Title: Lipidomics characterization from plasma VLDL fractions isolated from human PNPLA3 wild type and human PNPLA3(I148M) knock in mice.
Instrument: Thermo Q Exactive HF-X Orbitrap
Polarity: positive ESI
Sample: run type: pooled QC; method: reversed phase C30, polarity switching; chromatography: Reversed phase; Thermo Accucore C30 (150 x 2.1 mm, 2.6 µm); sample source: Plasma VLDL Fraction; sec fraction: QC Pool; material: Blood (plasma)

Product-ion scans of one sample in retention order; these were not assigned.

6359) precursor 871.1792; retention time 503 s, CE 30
mass | I(rel)
:-: | :-:
103.8973 | 87
205.9802 | 74
215.2727 | 76
452.8918 | 82
539.9509 | 83
828.8531 | 89
834.9877 | 100

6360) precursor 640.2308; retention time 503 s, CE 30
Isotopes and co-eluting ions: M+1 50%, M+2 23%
mass | I(rel)
:-: | :-:
123.9127 | 69
124.0455 | 73
143.0222 | 88
174.9340 | 71
211.9765 | 71
213.8899 | 81
229.0076 | 71
327.9274 | 74
600.5449 | 100
602.3962 | 78

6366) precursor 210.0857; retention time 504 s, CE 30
mass | I(rel)
:-: | :-:
96.0863 | 13
146.0296 | 18
157.1960 | 18
168.0764 | 100
193.1329 | 26

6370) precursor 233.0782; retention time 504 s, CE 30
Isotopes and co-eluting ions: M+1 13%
mass | I(rel)
:-: | :-:
64.9299 | 16
69.0993 | 15
78.9280 | 16
83.0382 | 13
91.9921 | 14
175.9399 | 15
213.8697 | 14
221.8865 | 14
233.0777 | 100

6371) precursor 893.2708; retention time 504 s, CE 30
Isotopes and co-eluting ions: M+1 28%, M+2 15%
mass | I(rel)
:-: | :-:
166.8679 | 65
323.2842 | 54
528.1107 | 58
701.2252 | 100
827.8929 | 59

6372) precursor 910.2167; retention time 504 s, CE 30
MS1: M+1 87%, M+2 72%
mass | I(rel)
:-: | :-:
73.0473 | 62
91.0577 | 100
149.0448 | 32
167.0552 | 82
285.0080 | 39
299.0615 | 46
355.0689 | 65
359.0271 | 35
701.2523 | 38
804.0073 | 33

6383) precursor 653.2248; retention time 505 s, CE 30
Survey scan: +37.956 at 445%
mass | I(rel)
:-: | :-:
73.0474 | 47
89.0600 | 36
158.0420 | 24
167.0557 | 25
213.8059 | 100
213.8184 | 43
227.7922 | 24
325.9024 | 23
398.4172 | 25
405.8851 | 26

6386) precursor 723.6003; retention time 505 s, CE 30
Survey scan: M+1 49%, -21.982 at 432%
mass | I(rel)
:-: | :-:
69.9267 | 3
164.9804 | 3
207.7762 | 3
281.1049 | 3
281.2184 | 3
309.9309 | 3
393.4200 | 3
498.4680 | 3
699.2853 | 3
723.5997 | 100

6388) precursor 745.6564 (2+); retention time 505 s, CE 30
mass | I(rel)
:-: | :-:
105.0700 | 9
210.5738 | 43
210.5865 | 58
223.0641 | 10
299.0616 | 13
302.5600 | 27
384.3255 | 99
401.3517 | 100
665.5952 | 22
804.0994 | 10

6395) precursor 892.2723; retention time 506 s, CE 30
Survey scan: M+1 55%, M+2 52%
mass | I(rel)
:-: | :-:
89.0601 | 100
123.0031 | 70
203.2349 | 67
223.0647 | 71
285.0094 | 76
305.9718 | 64
460.5314 | 78
612.8019 | 68
724.5944 | 75
732.8823 | 78

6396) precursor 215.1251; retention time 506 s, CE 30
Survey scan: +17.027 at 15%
mass | I(rel)
:-: | :-:
95.0860 | 6
123.8496 | 5
190.2027 | 5
215.1252 | 100

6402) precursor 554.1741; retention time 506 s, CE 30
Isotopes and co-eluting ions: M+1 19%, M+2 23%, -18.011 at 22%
mass | I(rel)
:-: | :-:
61.9685 | 29
64.0151 | 30
64.0778 | 30
104.8762 | 36
201.1942 | 30
210.2536 | 51
210.2640 | 100
299.0635 | 39
378.1786 | 34
504.4235 | 36

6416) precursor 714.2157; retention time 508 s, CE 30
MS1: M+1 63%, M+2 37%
mass | I(rel)
:-: | :-:
57.9627 | 14
76.8938 | 13
100.9147 | 15
137.9394 | 15
211.9407 | 27
211.9485 | 100
211.9624 | 27
359.0273 | 40
412.2520 | 16
597.5185 | 16

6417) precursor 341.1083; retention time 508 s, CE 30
mass | I(rel)
:-: | :-:
56.9955 | 6
60.0612 | 5
89.8645 | 5
161.0871 | 5
161.9796 | 4
174.9684 | 5
210.7510 | 7
210.7546 | 10
281.0504 | 25
299.0609 | 100

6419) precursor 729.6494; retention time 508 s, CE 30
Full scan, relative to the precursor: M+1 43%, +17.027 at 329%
mass | I(rel)
:-: | :-:
64.0965 | 36
118.9672 | 34
157.8677 | 44
162.9458 | 43
243.9437 | 38
384.3252 | 100
412.3552 | 78
421.6568 | 39
459.2400 | 41
581.4988 | 44

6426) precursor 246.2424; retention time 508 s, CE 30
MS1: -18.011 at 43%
mass | I(rel)
:-: | :-:
56.0263 | 6
70.9581 | 7
84.9601 | 25
140.9880 | 7
197.8162 | 6
246.2424 | 100

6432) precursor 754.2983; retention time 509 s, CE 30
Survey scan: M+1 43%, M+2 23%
mass | I(rel)
:-: | :-:
73.0472 | 22
84.0565 | 20
91.0578 | 25
109.1013 | 100
139.8631 | 20
285.0087 | 39
313.3110 | 24
355.0692 | 86
376.4285 | 19
699.9850 | 22

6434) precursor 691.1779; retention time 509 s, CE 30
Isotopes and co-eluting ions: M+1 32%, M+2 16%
mass | I(rel)
:-: | :-:
73.0475 | 49
223.0632 | 66
225.0603 | 64
226.0421 | 44
233.9230 | 45
300.0624 | 55
357.0678 | 45
358.0674 | 100
359.0655 | 46
594.4839 | 44

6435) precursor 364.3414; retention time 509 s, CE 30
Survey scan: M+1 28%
mass | I(rel)
:-: | :-:
77.9360 | 41
89.0600 | 100
151.0963 | 75
168.9876 | 41
179.9289 | 41
204.8158 | 45

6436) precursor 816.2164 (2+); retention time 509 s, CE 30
mass | I(rel)
:-: | :-:
149.0446 | 36
167.0551 | 37
221.0840 | 31
239.0942 | 63
285.0090 | 63
299.0608 | 98
300.0615 | 52
302.5615 | 47
355.0690 | 100
356.0701 | 77

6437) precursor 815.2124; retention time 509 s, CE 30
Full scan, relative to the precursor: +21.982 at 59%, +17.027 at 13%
mass | I(rel)
:-: | :-:
73.0473 | 91
91.0578 | 100
149.0446 | 33
167.0552 | 65
211.2025 | 65
239.0945 | 60
285.0088 | 78
299.0614 | 88
355.0691 | 65
359.0276 | 39

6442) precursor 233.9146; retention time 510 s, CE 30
mass | I(rel)
:-: | :-:
55.9575 | 9
60.0690 | 9
62.9571 | 9
116.9991 | 9
129.0131 | 9
151.8615 | 14
158.1175 | 9
187.8824 | 45
210.8983 | 85
211.0585 | 100

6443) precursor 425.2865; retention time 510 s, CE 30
mass | I(rel)
:-: | :-:
89.0600 | 19
93.0695 | 12
111.0515 | 12
118.0441 | 12
122.8883 | 11
221.9879 | 12
280.0000 | 12
310.6805 | 12
365.1921 | 18
425.2866 | 100

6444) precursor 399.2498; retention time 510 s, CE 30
mass | I(rel)
:-: | :-:
180.0869 | 96
301.7071 | 89
343.3278 | 88
351.1961 | 100

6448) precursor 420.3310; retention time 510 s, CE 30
mass | I(rel)
:-: | :-:
61.9674 | 10
151.1888 | 9
168.7981 | 9
171.1375 | 100
223.8942 | 9
278.9023 | 9
291.1062 | 9
302.9860 | 10
336.2040 | 9
355.2950 | 10

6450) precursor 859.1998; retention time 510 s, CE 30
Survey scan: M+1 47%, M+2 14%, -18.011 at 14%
mass | I(rel)
:-: | :-:
111.1135 | 82
152.8032 | 93
253.2876 | 92
321.0273 | 71
429.2420 | 71
700.8282 | 90
765.0485 | 94
794.5913 | 100

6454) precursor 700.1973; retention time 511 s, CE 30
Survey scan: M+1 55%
mass | I(rel)
:-: | :-:
105.0700 | 100
122.0963 | 45
151.9675 | 43
355.0678 | 58
384.3249 | 52
385.3275 | 65
402.1346 | 45
411.4425 | 45
583.4235 | 47
696.4632 | 45

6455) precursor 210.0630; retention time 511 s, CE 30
mass | I(rel)
:-: | :-:
55.0655 | 13
55.9378 | 13
64.0227 | 12
80.0850 | 15
89.0447 | 13
102.0009 | 14
168.0763 | 100
193.1340 | 18

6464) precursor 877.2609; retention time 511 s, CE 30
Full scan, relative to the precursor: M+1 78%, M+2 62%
mass | I(rel)
:-: | :-:
128.9477 | 83
215.9956 | 92
261.8169 | 96
269.2573 | 92
338.7723 | 88
353.7175 | 84
452.0567 | 95
614.8659 | 89
641.0123 | 91
813.4736 | 100

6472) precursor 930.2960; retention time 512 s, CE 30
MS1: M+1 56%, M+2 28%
mass | I(rel)
:-: | :-:
95.1036 | 17
97.0763 | 100
220.8387 | 16
281.9853 | 17
455.5123 | 16
473.1984 | 17
500.9724 | 16
558.7064 | 18
583.9139 | 19
700.7095 | 27

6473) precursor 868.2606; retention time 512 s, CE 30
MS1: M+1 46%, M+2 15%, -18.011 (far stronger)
mass | I(rel)
:-: | :-:
86.0795 | 48
144.9886 | 52
147.8803 | 52
476.9332 | 50
701.1509 | 100

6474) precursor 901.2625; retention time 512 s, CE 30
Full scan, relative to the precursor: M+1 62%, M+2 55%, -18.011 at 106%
mass | I(rel)
:-: | :-:
69.0452 | 100
89.1205 | 17
102.9386 | 21
218.9707 | 18
438.0061 | 17
445.5435 | 19
462.9995 | 19
587.0416 | 18
656.4319 | 24
701.1652 | 22

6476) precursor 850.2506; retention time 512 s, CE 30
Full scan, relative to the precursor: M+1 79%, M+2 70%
mass | I(rel)
:-: | :-:
73.0473 | 75
91.0577 | 24
149.0446 | 22
223.0632 | 27
281.0505 | 16
285.0089 | 59
299.0610 | 48
341.0170 | 21
355.0690 | 100
359.0275 | 55

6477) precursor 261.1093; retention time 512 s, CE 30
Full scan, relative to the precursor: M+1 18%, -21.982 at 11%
mass | I(rel)
:-: | :-:
62.9823 | 4
69.0820 | 4
70.9279 | 3
99.9789 | 3
105.9740 | 3
211.9960 | 30
261.1093 | 100

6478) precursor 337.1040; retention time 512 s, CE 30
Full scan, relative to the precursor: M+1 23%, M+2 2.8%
mass | I(rel)
:-: | :-:
89.0601 | 8
125.1666 | 7
129.1237 | 7
151.8174 | 7
337.1036 | 100

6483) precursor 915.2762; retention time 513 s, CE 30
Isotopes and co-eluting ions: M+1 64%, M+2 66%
mass | I(rel)
:-: | :-:
72.0760 | 1
83.0608 | 100
92.1178 | 1
212.8104 | 11
240.0070 | 1
489.5508 | 2
647.9486 | 2
674.4601 | 1
840.8693 | 2

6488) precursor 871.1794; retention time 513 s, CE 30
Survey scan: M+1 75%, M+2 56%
mass | I(rel)
:-: | :-:
84.9010 | 78
115.8832 | 85
161.9479 | 99
213.2326 | 94
380.7530 | 97
418.9928 | 84
561.1287 | 100
606.5036 | 88

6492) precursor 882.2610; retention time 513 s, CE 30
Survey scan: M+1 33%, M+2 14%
mass | I(rel)
:-: | :-:
70.0255 | 45
96.9532 | 46
110.9853 | 46
127.1408 | 41
296.7764 | 46
396.9017 | 47
496.4472 | 47
700.9561 | 100
845.4648 | 67

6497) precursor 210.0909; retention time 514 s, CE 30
mass | I(rel)
:-: | :-:
92.0452 | 19
114.9731 | 18
150.9445 | 21
168.0766 | 100
193.1332 | 35

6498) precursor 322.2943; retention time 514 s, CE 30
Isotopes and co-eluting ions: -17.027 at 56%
mass | I(rel)
:-: | :-:
89.0601 | 28
103.0469 | 6
135.0361 | 6
151.0963 | 13
200.8300 | 6
212.1814 | 13
212.1928 | 34
212.2072 | 15
281.0502 | 22
299.0609 | 100

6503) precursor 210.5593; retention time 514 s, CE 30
mass | I(rel)
:-: | :-:
53.0038 | 19
53.0601 | 17
65.0356 | 22
110.0090 | 23
128.0193 | 38
161.9997 | 20
168.0766 | 100

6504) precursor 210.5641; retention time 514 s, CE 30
mass | I(rel)
:-: | :-:
100.8890 | 60
125.0391 | 43
128.0192 | 100
168.0763 | 87
181.9332 | 44

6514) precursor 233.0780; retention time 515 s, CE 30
mass | I(rel)
:-: | :-:
54.6133 | 25
58.7942 | 26
69.4141 | 29
149.3695 | 25
156.6470 | 27
186.5606 | 25
214.6136 | 51
214.6254 | 100
223.9323 | 24
233.0780 | 96

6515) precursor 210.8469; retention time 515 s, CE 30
mass | I(rel)
:-: | :-:
61.9825 | 32
77.8838 | 34
105.0336 | 62
110.0089 | 42
128.0190 | 100
147.0498 | 51
149.0595 | 77
151.0345 | 38
170.0661 | 38
190.9306 | 34

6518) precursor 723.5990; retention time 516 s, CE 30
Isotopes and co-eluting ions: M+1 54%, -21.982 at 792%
mass | I(rel)
:-: | :-:
55.9701 | 5
60.0783 | 5
74.9080 | 5
177.0726 | 5
263.2413 | 5
283.1362 | 5
380.8185 | 6
699.8389 | 10
700.1398 | 6
723.5990 | 100

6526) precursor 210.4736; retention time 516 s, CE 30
mass | I(rel)
:-: | :-:
104.1090 | 26
168.0765 | 100

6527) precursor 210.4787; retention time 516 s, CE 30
mass | I(rel)
:-: | :-:
168.0767 | 100
193.1328 | 50

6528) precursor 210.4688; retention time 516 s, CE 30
mass | I(rel)
:-: | :-:
59.0497 | 36
89.0530 | 20
138.0038 | 21
161.8445 | 22
165.9785 | 21
168.0763 | 100

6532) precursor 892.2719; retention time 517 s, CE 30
mass | I(rel)
:-: | :-:
73.0473 | 57
74.0022 | 23
91.0577 | 60
167.0554 | 29
223.0637 | 26
285.0098 | 100
299.8409 | 18
355.0693 | 70
359.0276 | 69
509.2852 | 18

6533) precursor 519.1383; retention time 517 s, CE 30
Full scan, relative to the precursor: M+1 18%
mass | I(rel)
:-: | :-:
73.0474 | 23
91.0576 | 21
149.0448 | 25
167.0552 | 41
239.0941 | 12
281.0512 | 12
299.0608 | 100
344.9757 | 20
359.0279 | 15
401.3336 | 9

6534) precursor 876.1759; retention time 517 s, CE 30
mass | I(rel)
:-: | :-:
88.9685 | 58
89.0626 | 68
100.9352 | 55
161.8553 | 69
214.2620 | 57
338.8041 | 53
344.8188 | 55
700.6771 | 100
827.1901 | 68
837.6852 | 65

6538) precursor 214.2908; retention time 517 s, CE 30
mass | I(rel)
:-: | :-:
83.0390 | 14
191.0235 | 91
211.0603 | 55
211.0733 | 100

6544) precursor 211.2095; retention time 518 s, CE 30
mass | I(rel)
:-: | :-:
67.0588 | 21
78.9048 | 20
86.9931 | 28
105.0035 | 26
105.0336 | 31
128.0194 | 100
133.1017 | 18
147.0501 | 43
149.0596 | 90
206.8066 | 21

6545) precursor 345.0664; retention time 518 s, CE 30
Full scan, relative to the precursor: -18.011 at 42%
mass | I(rel)
:-: | :-:
182.0831 | 11
268.9774 | 100
285.0095 | 40
291.7399 | 9

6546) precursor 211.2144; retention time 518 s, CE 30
mass | I(rel)
:-: | :-:
51.0464 | 15
68.0240 | 16
86.9930 | 16
105.0036 | 20
110.0089 | 44
128.0192 | 100
147.0498 | 44
149.0594 | 64
156.9422 | 15
170.0657 | 22

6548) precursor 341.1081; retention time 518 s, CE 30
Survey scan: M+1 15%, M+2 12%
mass | I(rel)
:-: | :-:
57.8937 | 2
106.9012 | 3
127.8753 | 3
211.0232 | 19
211.0358 | 6
281.0501 | 14
299.0610 | 100

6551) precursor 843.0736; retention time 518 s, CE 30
mass | I(rel)
:-: | :-:
116.0126 | 77
169.9990 | 81
222.2369 | 75
246.2218 | 87
265.0316 | 100
456.8286 | 86
577.0303 | 89
578.2184 | 81
720.7607 | 97

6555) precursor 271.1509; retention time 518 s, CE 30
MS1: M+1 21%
mass | I(rel)
:-: | :-:
87.8709 | 7
96.0735 | 7
129.8725 | 6
187.1435 | 8
211.0939 | 11
229.0020 | 8
229.1043 | 26
258.9027 | 8
271.1510 | 100

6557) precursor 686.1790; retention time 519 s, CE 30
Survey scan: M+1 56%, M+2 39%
mass | I(rel)
:-: | :-:
70.0216 | 24
91.0576 | 39
223.0633 | 83
225.0426 | 43
264.9611 | 24
268.2314 | 22
281.0507 | 34
285.0087 | 44
299.0610 | 82
355.0696 | 100

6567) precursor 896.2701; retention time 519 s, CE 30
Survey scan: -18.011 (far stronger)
mass | I(rel)
:-: | :-:
73.0474 | 100
154.1171 | 42
184.8869 | 47
240.9760 | 46
317.2685 | 51
355.0680 | 67
409.0077 | 48
708.1443 | 49
710.0322 | 57

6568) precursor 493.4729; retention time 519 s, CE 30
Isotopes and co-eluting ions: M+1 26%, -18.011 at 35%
mass | I(rel)
:-: | :-:
63.9795 | 12
69.0453 | 81
76.9470 | 11
104.8511 | 12
110.8602 | 11
162.0029 | 12
213.8873 | 50
227.1288 | 14
396.8101 | 12
493.4733 | 100

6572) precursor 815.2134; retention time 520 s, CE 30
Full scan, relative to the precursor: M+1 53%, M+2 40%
mass | I(rel)
:-: | :-:
73.0473 | 82
91.0577 | 100
149.0446 | 28
167.0551 | 42
225.0423 | 24
239.0944 | 65
285.0089 | 79
299.0609 | 92
355.0688 | 64
359.0277 | 26

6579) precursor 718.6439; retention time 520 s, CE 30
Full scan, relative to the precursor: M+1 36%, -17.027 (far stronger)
mass | I(rel)
:-: | :-:
67.0696 | 38
89.0601 | 72
133.0860 | 54
212.9566 | 34
218.1353 | 35
287.2071 | 33
384.3257 | 100
386.7672 | 36
401.3525 | 54
496.7615 | 36

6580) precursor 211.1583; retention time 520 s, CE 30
mass | I(rel)
:-: | :-:
70.9232 | 24
86.9931 | 26
105.0034 | 25
105.0336 | 52
110.0089 | 41
128.0190 | 100
147.0500 | 74
149.0595 | 99
198.0316 | 24

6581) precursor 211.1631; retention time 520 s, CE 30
mass | I(rel)
:-: | :-:
95.8968 | 19
105.0034 | 29
105.0336 | 29
110.0086 | 41
128.0192 | 100
147.0502 | 60
149.0594 | 100
174.1140 | 19
180.9212 | 19
193.8139 | 21

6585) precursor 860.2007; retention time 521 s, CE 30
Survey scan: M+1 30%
mass | I(rel)
:-: | :-:
67.0130 | 58
78.9384 | 61
85.0908 | 55
91.0580 | 57
121.0814 | 52
381.0277 | 71
779.8454 | 73
856.4632 | 66
860.2006 | 100

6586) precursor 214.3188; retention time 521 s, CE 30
mass | I(rel)
:-: | :-:
83.0858 | 15
128.1527 | 17
191.0235 | 100

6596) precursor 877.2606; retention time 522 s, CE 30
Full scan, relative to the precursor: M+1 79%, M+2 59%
mass | I(rel)
:-: | :-:
71.0794 | 86
79.8919 | 78
122.0682 | 78
264.1366 | 77
280.2459 | 85
394.3245 | 80
394.4099 | 80
422.8584 | 100
523.9858 | 92
724.3399 | 75

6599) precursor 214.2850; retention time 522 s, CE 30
mass | I(rel)
:-: | :-:
70.0341 | 6
116.0374 | 6
191.0237 | 31
202.0160 | 7
210.1931 | 100

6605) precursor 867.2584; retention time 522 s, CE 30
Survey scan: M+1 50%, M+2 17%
mass | I(rel)
:-: | :-:
61.0556 | 79
79.9673 | 82
91.0577 | 85
125.1290 | 86
257.1989 | 95
498.1547 | 100
757.2113 | 100

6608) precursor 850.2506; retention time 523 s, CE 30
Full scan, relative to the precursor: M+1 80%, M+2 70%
mass | I(rel)
:-: | :-:
73.0473 | 86
91.0577 | 20
149.0447 | 25
223.0632 | 30
281.0505 | 23
285.0090 | 55
299.0609 | 43
341.0171 | 28
355.0691 | 100
359.0276 | 50

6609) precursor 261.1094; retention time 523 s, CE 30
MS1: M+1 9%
mass | I(rel)
:-: | :-:
172.9329 | 5
176.9665 | 5
189.2098 | 5
211.9877 | 22
212.0007 | 28
261.1093 | 100

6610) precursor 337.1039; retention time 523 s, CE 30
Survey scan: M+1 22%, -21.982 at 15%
mass | I(rel)
:-: | :-:
104.0077 | 10
227.7692 | 12
320.6637 | 11
337.1041 | 100

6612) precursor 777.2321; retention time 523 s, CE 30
mass | I(rel)
:-: | :-:
55.0818 | 35
61.9783 | 40
63.9614 | 47
73.0473 | 60
89.0600 | 100
91.0578 | 61
97.0763 | 95
133.0858 | 71
299.0609 | 42
765.4891 | 40

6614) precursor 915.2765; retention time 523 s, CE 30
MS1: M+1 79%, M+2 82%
mass | I(rel)
:-: | :-:
83.0608 | 100

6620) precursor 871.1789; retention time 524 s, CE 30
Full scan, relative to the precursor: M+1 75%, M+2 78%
mass | I(rel)
:-: | :-:
85.0457 | 13
93.0539 | 13
119.9970 | 13
211.1349 | 35
211.1429 | 100
211.1581 | 38
327.0004 | 13
449.4977 | 13
451.8287 | 14
492.7816 | 16

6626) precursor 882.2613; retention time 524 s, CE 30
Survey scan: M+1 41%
mass | I(rel)
:-: | :-:
211.7621 | 20
211.7752 | 100
224.9219 | 11
588.8399 | 11
616.5070 | 11
689.6637 | 12
793.9504 | 12

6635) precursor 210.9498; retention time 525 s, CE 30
mass | I(rel)
:-: | :-:
95.1201 | 21
105.0033 | 34
105.0336 | 36
110.0089 | 25
120.0029 | 21
128.0191 | 100
147.0499 | 47
149.0594 | 68
162.0760 | 22
198.8121 | 24

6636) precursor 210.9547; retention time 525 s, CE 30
mass | I(rel)
:-: | :-:
55.9524 | 24
105.0335 | 30
128.0190 | 100
147.0497 | 76
149.0593 | 89

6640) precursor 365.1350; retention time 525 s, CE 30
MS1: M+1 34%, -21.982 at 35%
mass | I(rel)
:-: | :-:
52.9650 | 21
123.0715 | 25
173.0122 | 20
195.0568 | 21
224.8503 | 21
353.8834 | 19
365.1356 | 100

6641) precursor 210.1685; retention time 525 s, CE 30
mass | I(rel)
:-: | :-:
61.9010 | 18
76.9569 | 17
168.0768 | 100
186.9900 | 19
193.1324 | 24

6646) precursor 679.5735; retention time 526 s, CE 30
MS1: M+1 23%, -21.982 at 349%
mass | I(rel)
:-: | :-:
52.9212 | 8
100.1125 | 20
162.0878 | 8
213.9602 | 15
213.9728 | 30
347.2747 | 10
381.3831 | 25
397.3774 | 24
540.3492 | 10
679.5726 | 100

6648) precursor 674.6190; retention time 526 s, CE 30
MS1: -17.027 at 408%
mass | I(rel)
:-: | :-:
64.0786 | 47
65.0021 | 42
89.0601 | 88
133.0855 | 52
137.1039 | 38
270.8609 | 38
295.8191 | 38
326.7856 | 38
343.9204 | 40
358.3086 | 100

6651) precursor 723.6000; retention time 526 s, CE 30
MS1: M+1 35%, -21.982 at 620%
mass | I(rel)
:-: | :-:
57.0705 | 5
97.1049 | 4
121.0393 | 4
164.8514 | 4
333.7226 | 4
417.1194 | 4
444.6581 | 4
608.9038 | 4
671.9960 | 4
723.5994 | 100

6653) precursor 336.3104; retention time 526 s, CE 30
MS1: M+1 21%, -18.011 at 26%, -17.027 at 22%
mass | I(rel)
:-: | :-:
89.0599 | 45
137.9211 | 13
151.0962 | 24
193.8020 | 11
212.2027 | 100
237.1816 | 13
239.9198 | 13

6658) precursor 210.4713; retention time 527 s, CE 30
mass | I(rel)
:-: | :-:
59.0499 | 26
99.8841 | 26
104.0887 | 25
144.8166 | 24
145.8310 | 29
148.0975 | 25
162.0563 | 25
168.0766 | 100

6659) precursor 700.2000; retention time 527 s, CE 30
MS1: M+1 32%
mass | I(rel)
:-: | :-:
73.0473 | 31
91.0577 | 41
105.0699 | 45
116.1395 | 24
223.0633 | 91
225.0430 | 44
285.0093 | 40
299.0613 | 100
355.0692 | 67
359.0270 | 22

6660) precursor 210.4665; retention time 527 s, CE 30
mass | I(rel)
:-: | :-:
52.0787 | 35
52.9489 | 27
96.0758 | 30
128.0190 | 48
168.0766 | 100
193.1335 | 44

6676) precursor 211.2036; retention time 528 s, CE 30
mass | I(rel)
:-: | :-:
86.9930 | 20
105.0035 | 20
105.0274 | 15
105.0336 | 31
109.1011 | 17
128.0191 | 100
147.0500 | 37
149.0596 | 81
151.1113 | 17
152.9253 | 16

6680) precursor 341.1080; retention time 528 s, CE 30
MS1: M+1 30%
mass | I(rel)
:-: | :-:
67.0632 | 5
73.0474 | 6
78.9346 | 5
181.0169 | 5
211.0230 | 48
257.9511 | 5
281.0508 | 22
294.7037 | 5
299.0608 | 100

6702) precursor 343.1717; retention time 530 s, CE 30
mass | I(rel)
:-: | :-:
105.0335 | 24
163.0750 | 100
211.9024 | 71
211.9172 | 29
211.9277 | 13
241.0683 | 28
283.1152 | 13
301.0595 | 24
301.1250 | 32
343.1720 | 40

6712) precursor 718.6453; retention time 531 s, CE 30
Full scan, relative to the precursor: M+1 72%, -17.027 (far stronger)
mass | I(rel)
:-: | :-:
89.0600 | 18
200.2421 | 12
200.9059 | 13
211.2024 | 100
211.2216 | 16
219.1351 | 12
384.3252 | 46
410.7397 | 13
476.0110 | 12
591.5803 | 12

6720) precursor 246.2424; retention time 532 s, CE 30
mass | I(rel)
:-: | :-:
81.0657 | 7
84.9601 | 21
94.0650 | 7
125.9860 | 12
246.2423 | 100

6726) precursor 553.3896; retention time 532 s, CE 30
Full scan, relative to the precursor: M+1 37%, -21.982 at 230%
mass | I(rel)
:-: | :-:
65.0000 | 11
102.1243 | 10
109.9064 | 12
210.2540 | 21
210.2667 | 100
271.8574 | 11
288.8688 | 11
313.1806 | 24
405.2637 | 12
433.6884 | 11

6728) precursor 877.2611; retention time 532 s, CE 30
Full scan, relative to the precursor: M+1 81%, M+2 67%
mass | I(rel)
:-: | :-:
121.8403 | 65
215.0043 | 71
262.7592 | 83
287.2915 | 79
421.1623 | 88
485.5142 | 84
544.5428 | 100
546.1296 | 93

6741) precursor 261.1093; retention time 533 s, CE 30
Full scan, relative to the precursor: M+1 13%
mass | I(rel)
:-: | :-:
51.9234 | 2
51.9387 | 2
58.0338 | 2
111.9110 | 3
165.0560 | 2
211.9845 | 4
211.9971 | 17
215.1455 | 2
254.1965 | 2
261.1095 | 100

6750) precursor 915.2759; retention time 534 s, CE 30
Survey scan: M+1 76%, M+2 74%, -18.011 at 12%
mass | I(rel)
:-: | :-:
64.0602 | 13
73.0472 | 13
83.0607 | 100
168.8010 | 12
228.9498 | 14
303.0396 | 14
355.8645 | 13
411.9045 | 13
702.1295 | 12
795.6443 | 12

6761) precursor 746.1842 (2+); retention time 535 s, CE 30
mass | I(rel)
:-: | :-:
133.0857 | 39
223.0633 | 14
285.0092 | 11
299.0608 | 20
302.5594 | 19
355.0692 | 31
384.3252 | 100
385.3281 | 14
401.3521 | 70
665.5984 | 17

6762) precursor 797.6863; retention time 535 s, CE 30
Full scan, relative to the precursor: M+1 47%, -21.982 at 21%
mass | I(rel)
:-: | :-:
97.0762 | 100
117.9860 | 6
169.1564 | 6
181.1235 | 6
376.4017 | 7
461.7217 | 6
600.6670 | 7
683.8918 | 7
716.4886 | 6
758.2463 | 8

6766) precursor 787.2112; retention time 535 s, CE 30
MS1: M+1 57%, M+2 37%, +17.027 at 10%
mass | I(rel)
:-: | :-:
65.0668 | 12
184.0728 | 100
209.9832 | 14
211.1393 | 45
211.1523 | 71
441.7345 | 13
449.9330 | 14
461.4607 | 12
535.3304 | 13
654.1923 | 12
